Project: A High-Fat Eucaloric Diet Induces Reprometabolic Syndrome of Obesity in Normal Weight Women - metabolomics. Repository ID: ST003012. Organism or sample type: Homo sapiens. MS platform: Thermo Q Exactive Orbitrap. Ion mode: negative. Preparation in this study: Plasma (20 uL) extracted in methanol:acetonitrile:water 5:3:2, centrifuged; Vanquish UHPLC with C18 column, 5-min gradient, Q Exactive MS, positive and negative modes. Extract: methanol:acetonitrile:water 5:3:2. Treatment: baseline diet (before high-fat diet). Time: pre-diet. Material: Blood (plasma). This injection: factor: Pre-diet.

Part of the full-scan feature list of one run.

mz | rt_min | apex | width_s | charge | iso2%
208.105 | 1.94 | 2.2e5 | 6 | 1 | -
151.039 | 1.94 | 1.6e5 | 2 | - | -
622.335 | 1.94 | 1.3e5 | 8 | 1 | -
720.897 | 1.94 | 1.2e5 | 2 | 2 | -
201.149 | 1.94 | 1.2e5 | 4 | - | -
842.553 | 1.94 | 7.3e4 | 3 | 1 | -
375.258 | 1.94 | 5.8e4 | 24 | - | -
287.150 | 1.94 | 5.2e4 | 4 | - | -
530.302 | 1.94 | 5.2e4 | 2 | - | -
638.369 | 1.94 | 4.9e4 | 10 | - | -
251.113 | 1.94 | 4.4e4 | 2 | - | -
100.932 | 1.95 | 3.1e5 | 12 | - | -
407.208 | 1.95 | 2.8e5 | 2 | 1 | -
602.347 | 1.95 | 1.9e5 | 5 | 1 | -
608.319 | 1.95 | 1.7e5 | 6 | 1 | -
885.551 | 1.95 | 1.5e5 | 10 | 1 | -
588.331 | 1.95 | 1.4e5 | 6 | - | -
419.248 | 1.95 | 1.2e5 | 11 | - | -
331.192 | 1.95 | 1.1e5 | 1 | - | -
636.351 | 1.95 | 1.0e5 | 10 | - | -
203.046 | 1.95 | 8.7e4 | 2 | - | -
183.102 | 1.95 | 8.6e4 | 4 | - | -
303.200 | 1.95 | 8.3e4 | 3 | - | -
760.514 | 1.95 | 7.6e4 | 7 | - | -
327.218 | 1.95 | 4.8e4 | 5 | - | -
134.046 | 1.95 | 3.6e4 | 3 | - | -
162.099 | 1.95 | 2.6e5 | 6 | - | -
307.195 | 1.95 | 1.8e5 | 2 | - | -
337.206 | 1.95 | 1.7e5 | 2 | - | -
156.066 | 1.95 | 1.4e5 | 3 | - | -
750.529 | 1.95 | 6.6e4 | 17 | - | -
295.086 | 1.95 | 5.4e4 | 6 | - | -
108.005 | 1.95 | 5.3e4 | 7 | - | -
206.898 | 1.95 | 5.2e4 | 10 | - | -
405.193 | 1.95 | 4.9e4 | 1 | - | -
866.555 | 1.95 | 4.3e4 | 3 | - | -
81.044 | 1.95 | 4.0e4 | 3 | - | -
238.098 | 1.96 | 5.7e4 | 4 | - | -
135.944 | 1.96 | 4.1e4 | 4 | - | -
125.023 | 1.96 | 4.0e4 | 3 | - | -
150.001 | 1.97 | 2.5e5 | 2 | - | -
199.133 | 1.97 | 1.5e5 | 5 | - | -
381.232 | 1.97 | 9.7e4 | 3 | - | -
353.217 | 1.97 | 6.2e4 | 4 | - | -
284.104 | 1.97 | 5.7e4 | 5 | - | -
239.165 | 1.97 | 4.8e4 | 3 | - | -
189.030 | 1.97 | 4.4e4 | 3 | - | -
238.102 | 1.97 | 4.3e4 | 3 | - | -
433.263 | 1.98 | 1.0e5 | 11 | - | -
221.112 | 1.98 | 9.4e4 | 5 | - | -
803.565 | 1.98 | 9.2e4 | 24 | - | -
425.258 | 1.98 | 5.1e4 | 1 | - | -
221.107 | 1.98 | 4.5e4 | 2 | - | -
333.208 | 1.98 | 4.4e5 | 3 | 1 | -
257.176 | 1.98 | 1.6e5 | 5 | - | -
580.328 | 1.98 | 1.0e5 | 6 | - | -
277.145 | 1.98 | 9.0e4 | 3 | - | -
321.211 | 1.98 | 7.8e4 | 2 | - | -
188.071 | 1.98 | 4.6e4 | 2 | - | -
155.070 | 1.98 | 4.0e4 | 6 | - | -
152.034 | 1.99 | 1.2e5 | 3 | - | -
373.242 | 1.99 | 7.0e4 | 15 | - | -
419.230 | 1.99 | 6.1e4 | 8 | - | -
652.384 | 1.99 | 5.8e4 | 8 | - | -
357.087 | 1.99 | 5.7e4 | 5 | - | -
680.415 | 1.99 | 5.5e4 | 10 | - | -
538.352 | 1.99 | 3.3e4 | 2 | - | -
225.113 | 1.99 | 5.4e4 | 8 | - | -
371.084 | 1.99 | 5.4e4 | 6 | - | -
197.118 | 1.99 | 4.2e4 | 6 | - | -
221.104 | 1.99 | 3.2e4 | 3 | - | -
473.283 | 2.00 | 1.8e5 | 2 | - | -
802.561 | 2.00 | 1.8e5 | 27 | - | -
211.127 | 2.00 | 1.3e5 | 9 | - | -
632.319 | 2.00 | 1.0e5 | 5 | - | -
604.363 | 2.00 | 8.7e4 | 5 | - | -
590.348 | 2.00 | 7.6e4 | 4 | - | -
646.335 | 2.00 | 7.5e4 | 7 | - | -
87.842 | 2.00 | 3.0e4 | 2 | - | -
270.208 | 2.01 | 1.6e5 | 3 | - | -
343.213 | 2.01 | 1.3e5 | 4 | - | -
299.198 | 2.01 | 5.5e4 | 2 | - | -
268.192 | 2.01 | 5.3e4 | 7 | - | -
199.170 | 2.01 | 1.7e5 | 5 | - | -
286.203 | 2.01 | 5.3e4 | 2 | - | -
313.165 | 2.01 | 3.8e4 | 2 | - | -
660.351 | 2.02 | 5.6e4 | 6 | - | -
636.262 | 2.02 | 4.9e4 | 4 | - | -
329.234 | 2.02 | 3.7e4 | 3 | - | -
305.180 | 2.02 | 5.9e4 | 9 | - | -
431.248 | 2.02 | 5.6e4 | 9 | - | -
504.311 | 2.02 | 5.5e4 | 4 | - | -
908.564 | 2.02 | 5.3e4 | 7 | - | -
285.171 | 2.02 | 3.9e4 | 4 | - | -
160.935 | 2.02 | 3.5e4 | 6 | - | -
269.176 | 2.03 | 1.0e5 | 9 | - | -
281.176 | 2.03 | 6.3e4 | 7 | - | -
313.121 | 2.03 | 5.3e4 | 2 | - | -
666.400 | 2.03 | 5.2e4 | 11 | - | -
257.133 | 2.03 | 4.6e4 | 6 | - | -
498.263 | 2.03 | 3.9e4 | 2 | - | -
497.129 | 2.03 | 3.6e4 | 5 | - | -
281.140 | 2.03 | 3.5e4 | 5 | - | -
528.274 | 2.03 | 3.4e4 | 2 | - | -
478.295 | 2.04 | 3.9e5 | 5 | 1 | -
215.165 | 2.04 | 2.6e5 | 11 | - | -
209.118 | 2.04 | 2.4e5 | 8 | - | -
297.047 | 2.04 | 2.2e5 | 2 | - | -
203.107 | 2.04 | 1.9e5 | 3 | - | -
521.119 | 2.04 | 6.9e4 | 8 | - | -
157.101 | 2.04 | 6.7e4 | 2 | - | -
300.100 | 2.04 | 6.0e4 | 9 | - | -
599.321 | 2.04 | 5.0e4 | 3 | - | -
331.192 | 2.04 | 4.2e4 | 4 | - | -
153.091 | 2.04 | 2.6e5 | 4 | - | -
125.096 | 2.04 | 7.2e4 | 3 | - | -
507.158 | 2.04 | 6.0e4 | 5 | - | -
446.140 | 2.04 | 5.4e4 | 13 | - | -
311.014 | 2.04 | 5.1e4 | 16 | - | -
169.061 | 2.04 | 4.0e4 | 5 | - | -
191.107 | 2.05 | 1.1e5 | 5 | - | -
248.961 | 2.05 | 6.1e4 | 9 | - | -
315.058 | 2.05 | 5.2e4 | 2 | - | -
159.117 | 2.05 | 2.5e5 | 3 | - | -
213.149 | 2.05 | 2.1e5 | 11 | - | -
215.051 | 2.05 | 1.3e5 | 3 | - | -
407.245 | 2.05 | 9.8e4 | 3 | - | -
112.986 | 2.05 | 5.1e4 | 11 | - | -
511.129 | 2.05 | 4.0e4 | 2 | - | -
150.001 | 2.05 | 3.5e4 | 3 | - | -
425.131 | 2.06 | 1.2e5 | 12 | - | -
421.263 | 2.06 | 8.4e4 | 20 | - | -
299.187 | 2.06 | 8.3e4 | 5 | - | -
417.232 | 2.06 | 5.8e4 | 10 | - | -
470.188 | 2.06 | 3.6e4 | 2 | - | -
197.191 | 2.06 | 3.6e4 | 2 | - | -
503.109 | 2.06 | 2.6e5 | 9 | 1 | 29
311.118 | 2.06 | 2.0e5 | 6 | - | -
552.331 | 2.06 | 1.7e5 | 7 | - | -
626.347 | 2.06 | 1.3e5 | 7 | 1 | -
291.160 | 2.06 | 7.7e4 | 4 | - | -
319.195 | 2.06 | 5.5e4 | 9 | - | -
335.223 | 2.06 | 4.5e4 | 3 | - | -
168.989 | 2.06 | 3.8e4 | 7 | - | -
276.992 | 2.06 | 3.6e4 | 6 | - | -
285.066 | 2.07 | 1.9e5 | 2 | - | -
225.025 | 2.07 | 1.8e5 | 2 | - | -
538.316 | 2.07 | 1.2e5 | 7 | - | -
421.149 | 2.07 | 1.1e5 | 14 | - | -
155.107 | 2.07 | 1.1e5 | 6 | - | -
445.193 | 2.07 | 1.0e5 | 3 | - | -
91.021 | 2.07 | 9.1e4 | 2 | - | -
102.955 | 2.07 | 7.6e4 | 26 | - | -
262.976 | 2.07 | 6.9e4 | 9 | - | -
487.198 | 2.07 | 3.7e4 | 2 | - | -
224.027 | 2.07 | 2.3e5 | 2 | - | -
371.226 | 2.07 | 6.1e4 | 14 | - | -
225.149 | 2.07 | 4.6e4 | 3 | - | -
341.252 | 2.07 | 4.2e4 | 2 | - | -
373.260 | 2.07 | 3.7e4 | 2 | - | -
286.203 | 2.08 | 1.9e5 | 2 | - | -
271.192 | 2.08 | 1.6e5 | 4 | - | -
226.181 | 2.08 | 7.6e4 | 2 | - | -
272.187 | 2.08 | 4.9e4 | 2 | - | -
138.030 | 2.08 | 4.9e4 | 5 | - | -
195.138 | 2.08 | 4.3e4 | 1 | - | -
283.192 | 2.09 | 2.6e5 | 14 | 1 | -
295.192 | 2.09 | 9.9e4 | 5 | - | -
125.054 | 2.09 | 4.2e4 | 4 | - | -
187.097 | 2.09 | 3.4e4 | 2 | - | -
580.363 | 2.09 | 3.1e5 | 10 | 1 | -
465.305 | 2.09 | 3.0e5 | 2 | 1 | -
359.263 | 2.09 | 2.6e5 | 8 | - | -
566.348 | 2.09 | 1.9e5 | 9 | 1 | -
793.580 | 2.09 | 1.8e5 | 27 | - | -
277.145 | 2.09 | 1.3e5 | 4 | - | -
164.950 | 2.09 | 9.3e4 | 2 | - | -
420.154 | 2.09 | 6.3e4 | 12 | - | -
411.385 | 2.09 | 5.9e4 | 7 | - | -
167.107 | 2.10 | 2.2e5 | 3 | - | -
202.073 | 2.10 | 7.4e4 | 2 | - | -
191.093 | 2.10 | 7.4e4 | 2 | - | -
142.040 | 2.10 | 5.9e4 | 5 | - | -
112.050 | 2.10 | 5.6e4 | 4 | - | -
135.030 | 2.10 | 5.3e4 | 3 | - | -
96.066 | 2.10 | 5.0e4 | 15 | - | -
467.208 | 2.10 | 4.9e4 | 6 | - | -
98.043 | 2.10 | 4.4e4 | 6 | - | -
468.192 | 2.11 | 3.9e5 | 12 | - | -
404.256 | 2.11 | 8.6e4 | 11 | - | -
877.580 | 2.11 | 6.9e4 | 14 | - | -
360.266 | 2.11 | 6.5e4 | 7 | - | -
357.229 | 2.11 | 5.1e4 | 5 | - | -
835.534 | 2.11 | 4.2e4 | 2 | - | -
365.146 | 2.11 | 4.1e4 | 4 | - | -
282.208 | 2.11 | 2.8e5 | 6 | 1 | -
379.198 | 2.11 | 6.8e4 | 9 | - | -
347.226 | 2.11 | 6.3e4 | 8 | - | -
193.123 | 2.12 | 2.8e5 | 3 | - | -
367.199 | 2.12 | 7.0e4 | 7 | - | -
886.554 | 2.12 | 6.6e4 | 7 | - | -
405.250 | 2.12 | 6.4e4 | 11 | - | -
524.279 | 2.12 | 5.3e4 | 2 | - | -
131.070 | 2.12 | 4.7e4 | 3 | - | -
225.186 | 2.12 | 4.7e4 | 3 | - | -
417.268 | 2.13 | 3.4e5 | 13 | - | -
419.152 | 2.13 | 2.5e5 | 14 | - | -
243.197 | 2.13 | 2.5e5 | 3 | - | -
589.306 | 2.13 | 2.0e5 | 3 | 1 | -
287.127 | 2.13 | 1.8e5 | 3 | - | -
535.420 | 2.13 | 1.5e5 | 3 | 1 | -
301.112 | 2.13 | 1.5e5 | 2 | - | -
447.170 | 2.13 | 1.2e5 | 12 | - | -
764.546 | 2.13 | 8.9e4 | 21 | 1 | -
448.175 | 2.13 | 8.5e4 | 2 | - | -
93.399 | 2.13 | 7.3e4 | 13 | - | -
251.129 | 2.13 | 7.3e4 | 2 | - | -
497.168 | 2.13 | 6.1e4 | 9 | - | -
470.193 | 2.13 | 6.1e4 | 4 | - | -
219.102 | 2.13 | 5.3e4 | 3 | - | -
361.242 | 2.13 | 5.0e4 | 7 | - | -
93.511 | 2.13 | 3.4e4 | 2 | - | -
273.111 | 2.13 | 3.8e5 | 3 | 1 | -
403.253 | 2.13 | 2.8e5 | 11 | - | -
828.570 | 2.13 | 1.6e5 | 18 | - | -
511.328 | 2.13 | 1.5e5 | 3 | 1 | -
613.398 | 2.13 | 7.4e4 | 2 | - | -
353.184 | 2.13 | 7.1e4 | 9 | - | -
319.177 | 2.13 | 5.9e4 | 13 | - | -
289.086 | 2.13 | 5.3e4 | 2 | - | -
233.155 | 2.13 | 4.5e4 | 7 | - | -
229.181 | 2.14 | 2.8e5 | 6 | - | -
297.207 | 2.14 | 1.2e5 | 4 | - | -
368.163 | 2.14 | 1.1e5 | 9 | - | -
435.279 | 2.14 | 1.0e5 | 11 | 1 | -
371.067 | 2.14 | 6.4e4 | 2 | - | -
329.234 | 2.14 | 4.9e4 | 7 | - | -
112.986 | 2.14 | 4.5e4 | 3 | - | -
375.319 | 2.14 | 3.8e4 | 2 | - | -
211.134 | 2.14 | 3.6e5 | 3 | 1 | -
285.186 | 2.14 | 1.2e5 | 4 | - | -
469.193 | 2.14 | 1.1e5 | 12 | - | -
481.266 | 2.14 | 1.0e5 | 8 | - | -
418.272 | 2.14 | 8.4e4 | 14 | - | -
339.236 | 2.15 | 7.5e4 | 26 | - | -
329.176 | 2.15 | 6.6e4 | 3 | - | -
159.938 | 2.15 | 3.5e4 | 4 | - | -
446.171 | 2.15 | 3.6e5 | 16 | - | -
490.149 | 2.15 | 1.9e5 | 9 | - | -
225.111 | 2.15 | 1.5e5 | 3 | - | -
357.247 | 2.15 | 1.3e5 | 13 | - | -
463.329 | 2.15 | 1.3e5 | 2 | - | -
213.186 | 2.15 | 1.0e5 | 6 | - | -
894.548 | 2.15 | 5.1e4 | 3 | - | -
766.543 | 2.15 | 5.1e4 | 2 | - | -
501.111 | 2.15 | 4.0e4 | 4 | - | -
310.211 | 2.15 | 3.8e4 | 2 | - | -
285.208 | 2.16 | 2.5e5 | 4 | - | -
487.420 | 2.16 | 1.1e5 | 2 | - | -
459.203 | 2.16 | 2.8e5 | 4 | 1 | -
371.244 | 2.16 | 8.0e4 | 5 | - | -
91.842 | 2.16 | 4.2e4 | 14 | - | -
852.575 | 2.17 | 2.7e5 | 18 | - | -
309.208 | 2.17 | 1.8e5 | 5 | - | -
433.152 | 2.17 | 1.5e5 | 9 | - | -
407.283 | 2.17 | 8.8e4 | 18 | - | -
445.194 | 2.17 | 7.5e4 | 2 | - | -
430.871 | 2.17 | 7.3e4 | 2 | - | -
197.097 | 2.17 | 6.4e4 | 1 | - | -
448.168 | 2.17 | 6.0e4 | 4 | - | -
722.514 | 2.17 | 4.2e4 | 2 | - | -
340.204 | 2.17 | 3.8e4 | 4 | - | -
91.020 | 2.18 | 1.1e5 | 1 | - | -
428.874 | 2.18 | 9.4e4 | 2 | - | -
426.877 | 2.18 | 3.9e4 | 1 | - | -
225.149 | 2.19 | 1.1e5 | 3 | - | -
805.580 | 2.19 | 7.9e4 | 17 | - | -
491.145 | 2.19 | 7.7e4 | 12 | - | -
871.692 | 2.19 | 6.4e4 | 21 | - | -
327.218 | 2.19 | 5.9e4 | 10 | - | -
91.021 | 2.19 | 4.0e5 | 2 | - | -
297.047 | 2.19 | 2.3e5 | 2 | - | -
413.166 | 2.19 | 1.9e5 | 13 | - | -
253.181 | 2.19 | 1.5e5 | 2 | - | -
359.085 | 2.19 | 1.4e5 | 2 | - | -
843.591 | 2.19 | 9.6e4 | 19 | - | -
195.139 | 2.20 | 4.3e5 | 3 | - | -
323.223 | 2.20 | 8.0e4 | 5 | - | -
343.268 | 2.20 | 7.6e4 | 22 | - | -
653.359 | 2.20 | 7.2e4 | 10 | - | -
176.046 | 2.20 | 5.5e4 | 5 | - | -
335.223 | 2.20 | 3.7e4 | 2 | - | -
892.601 | 2.20 | 5.5e4 | 15 | - | -
66.008 | 2.21 | 9.7e4 | 1 | - | -
122.071 | 2.21 | 9.4e4 | 3 | - | -
228.089 | 2.21 | 8.5e4 | 2 | - | -
94.003 | 2.21 | 8.3e4 | 7 | - | -
197.083 | 2.21 | 7.8e4 | 2 | - | -
132.019 | 2.21 | 6.6e4 | 3 | - | -
148.070 | 2.21 | 6.3e4 | 3 | - | -
241.084 | 2.21 | 5.5e4 | 2 | - | -
226.110 | 2.21 | 5.5e4 | 2 | - | -
135.038 | 2.21 | 3.9e4 | 3 | - | -
161.082 | 2.22 | 3.7e5 | 2 | - | -
116.024 | 2.22 | 3.6e5 | 2 | - | -
198.078 | 2.22 | 3.6e5 | 2 | - | -
177.077 | 2.22 | 3.3e5 | 2 | - | -
104.024 | 2.22 | 3.2e5 | 2 | - | -
108.055 | 2.22 | 3.2e5 | 1 | - | -
162.066 | 2.22 | 3.0e5 | 2 | - | -
135.066 | 2.22 | 3.0e5 | 1 | - | -
96.055 | 2.22 | 2.9e5 | 1 | - | -
200.094 | 2.22 | 2.7e5 | 2 | - | -
185.083 | 2.22 | 2.6e5 | 2 | - | -
90.008 | 2.22 | 2.1e5 | 2 | - | -
80.024 | 2.22 | 2.0e5 | 2 | - | -
212.094 | 2.22 | 1.9e5 | 2 | - | -
161.046 | 2.22 | 1.9e5 | 3 | - | -
225.089 | 2.22 | 1.8e5 | 2 | - | -
210.078 | 2.22 | 1.7e5 | 4 | - | -
183.067 | 2.22 | 1.6e5 | 2 | - | -
94.040 | 2.22 | 1.6e5 | 4 | - | -
133.040 | 2.22 | 1.5e5 | 2 | - | -
106.036 | 2.22 | 1.2e5 | 5 | - | -
155.035 | 2.22 | 1.0e5 | 2 | - | -
134.059 | 2.22 | 1.0e5 | 2 | - | -
137.046 | 2.22 | 1.0e5 | 1 | - | -
203.093 | 2.22 | 8.9e4 | 4 | - | -
151.061 | 2.22 | 8.5e4 | 2 | - | -
148.062 | 2.22 | 8.1e4 | 2 | - | -
93.044 | 2.22 | 8.1e4 | 2 | - | -
187.073 | 2.22 | 7.6e4 | 2 | - | -
218.104 | 2.22 | 7.6e4 | 2 | - | -
175.098 | 2.22 | 5.4e4 | 2 | - | -
84.020 | 2.22 | 4.4e4 | 4 | - | -
257.176 | 2.22 | 2.9e5 | 2 | - | -
451.307 | 2.22 | 6.3e4 | 2 | - | -
654.361 | 2.22 | 4.3e4 | 3 | - | -
391.289 | 2.23 | 3.9e5 | 26 | - | -
405.305 | 2.23 | 3.8e5 | 14 | - | -
241.181 | 2.23 | 2.7e5 | 9 | - | -
611.405 | 2.23 | 2.4e5 | 7 | 1 | -
255.197 | 2.23 | 2.0e5 | 6 | - | -
453.323 | 2.23 | 1.7e5 | 2 | - | -
367.225 | 2.23 | 1.5e5 | 16 | - | -
315.254 | 2.23 | 1.3e5 | 5 | - | -
505.160 | 2.23 | 1.3e5 | 8 | - | -
819.596 | 2.23 | 1.2e5 | 18 | - | -
421.300 | 2.23 | 1.1e5 | 19 | - | -
299.223 | 2.23 | 9.9e4 | 5 | - | -
535.407 | 2.23 | 9.6e4 | 18 | - | -
381.196 | 2.23 | 8.6e4 | 12 | - | -
451.292 | 2.23 | 8.2e4 | 9 | - | -
391.271 | 2.23 | 6.7e4 | 14 | - | -
806.591 | 2.23 | 5.8e4 | 21 | - | -
365.243 | 2.23 | 4.6e4 | 6 | - | -
427.182 | 2.23 | 1.3e5 | 13 | - | -
868.602 | 2.23 | 9.7e4 | 15 | - | -
253.142 | 2.23 | 7.9e4 | 2 | - | -
501.435 | 2.24 | 1.8e5 | 2 | 1 | -
239.126 | 2.24 | 1.8e5 | 2 | - | -
477.344 | 2.24 | 1.7e5 | 2 | 1 | -
579.412 | 2.24 | 8.2e4 | 2 | - | -
373.260 | 2.24 | 5.2e4 | 9 | - | -
240.077 | 2.24 | 5.0e4 | 3 | - | -
418.344 | 2.24 | 4.6e4 | 3 | - | -
677.450 | 2.24 | 6.7e4 | 7 | - | -
327.218 | 2.24 | 5.4e4 | 2 | - | -
313.182 | 2.24 | 4.5e4 | 1 | - | -
293.213 | 2.24 | 4.0e4 | 2 | - | -
816.577 | 2.25 | 3.9e5 | 27 | 1 | -
791.565 | 2.25 | 3.9e5 | 27 | - | -
842.585 | 2.25 | 3.0e5 | 20 | - | -
890.593 | 2.25 | 2.3e5 | 22 | 1 | -
876.577 | 2.25 | 1.3e5 | 26 | - | -
820.607 | 2.25 | 1.2e5 | 13 | - | -
392.293 | 2.25 | 9.7e4 | 9 | - | -
795.576 | 2.25 | 6.0e4 | 2 | - | -
96.066 | 2.25 | 6.0e4 | 8 | - | -
745.559 | 2.25 | 5.9e4 | 9 | - | -
103.039 | 2.25 | 4.9e4 | 3 | - | -
84.020 | 2.25 | 4.7e4 | 2 | - | -
295.228 | 2.25 | 1.8e5 | 3 | - | -
237.150 | 2.25 | 1.7e5 | 2 | - | -
406.308 | 2.25 | 9.4e4 | 16 | - | -
375.274 | 2.25 | 6.2e4 | 5 | - | -
546.266 | 2.25 | 4.3e4 | 3 | - | -
243.197 | 2.26 | 2.7e5 | 8 | - | -
227.202 | 2.26 | 2.0e5 | 4 | - | -
390.277 | 2.26 | 1.1e5 | 13 | - | -
345.283 | 2.26 | 5.8e4 | 13 | - | -
307.194 | 2.27 | 3.2e5 | 13 | 1 | -
449.295 | 2.27 | 2.5e5 | 8 | 1 | -
253.181 | 2.27 | 1.2e5 | 1 | - | -
221.155 | 2.27 | 8.9e4 | 4 | - | -
325.239 | 2.27 | 7.4e4 | 4 | - | -
337.239 | 2.27 | 7.2e4 | 8 | - | -
351.226 | 2.27 | 5.5e4 | 11 | - | -
135.038 | 2.27 | 4.7e4 | 3 | - | -
818.592 | 2.27 | 2.4e5 | 20 | - | -
